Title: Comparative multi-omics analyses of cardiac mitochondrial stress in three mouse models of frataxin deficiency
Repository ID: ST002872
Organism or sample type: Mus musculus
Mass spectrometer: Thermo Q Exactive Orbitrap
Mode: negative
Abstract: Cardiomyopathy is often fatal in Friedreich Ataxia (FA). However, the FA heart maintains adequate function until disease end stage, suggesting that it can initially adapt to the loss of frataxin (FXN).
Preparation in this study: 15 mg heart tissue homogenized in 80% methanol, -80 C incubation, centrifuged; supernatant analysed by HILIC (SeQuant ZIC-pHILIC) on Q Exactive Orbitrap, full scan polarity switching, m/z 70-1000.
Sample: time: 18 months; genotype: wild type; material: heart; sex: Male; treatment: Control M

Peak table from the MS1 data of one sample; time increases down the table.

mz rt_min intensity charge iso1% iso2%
273.997 7.47 5.7e4 - - -
258.967 7.47 5.7e4 - - -
131.054 7.47 1.7e4 - - -
136.015 7.47 1.7e4 - - -
138.028 7.47 1.6e4 - - -
275.994 7.47 1.6e4 - - -
142.998 7.49 1.0e5 - - -
164.957 7.49 4.9e4 - - -
199.097 7.49 1.7e4 - - -
128.030 7.49 1.5e4 - - -
147.946 7.49 1.5e4 - - -
181.009 7.51 2.2e4 - - -
271.961 7.51 2.0e4 - - -
166.954 7.51 1.6e4 - - -
76.012 7.51 1.5e4 - - -
232.046 7.51 1.5e4 - - -
191.046 7.51 1.4e4 - - -
148.023 7.51 1.3e4 - - -
359.014 7.53 8.0e4 - - -
140.913 7.53 5.3e4 - - -
441.017 7.53 4.2e4 - - -
187.010 7.53 4.1e4 - - -
142.910 7.53 3.3e4 - - -
300.009 7.53 2.1e4 - - -
258.984 7.53 2.0e4 - - -
94.981 7.53 1.6e4 - - -
343.037 7.53 1.6e4 - - -
338.998 7.53 1.5e4 - - -
274.962 7.55 3.0e4 - - -
256.996 7.55 3.0e4 - - -
136.891 7.58 3.6e4 - - -
305.023 7.58 2.2e4 - - -
447.034 7.58 1.8e4 - - -
170.833 7.58 1.4e4 - - -
202.026 7.60 1.3e5 - - -
202.987 7.60 8.1e4 - - -
132.982 7.60 4.8e4 - - -
149.988 7.60 4.7e4 - - -
149.989 7.60 4.3e4 - - -
181.072 7.60 2.8e4 - - -
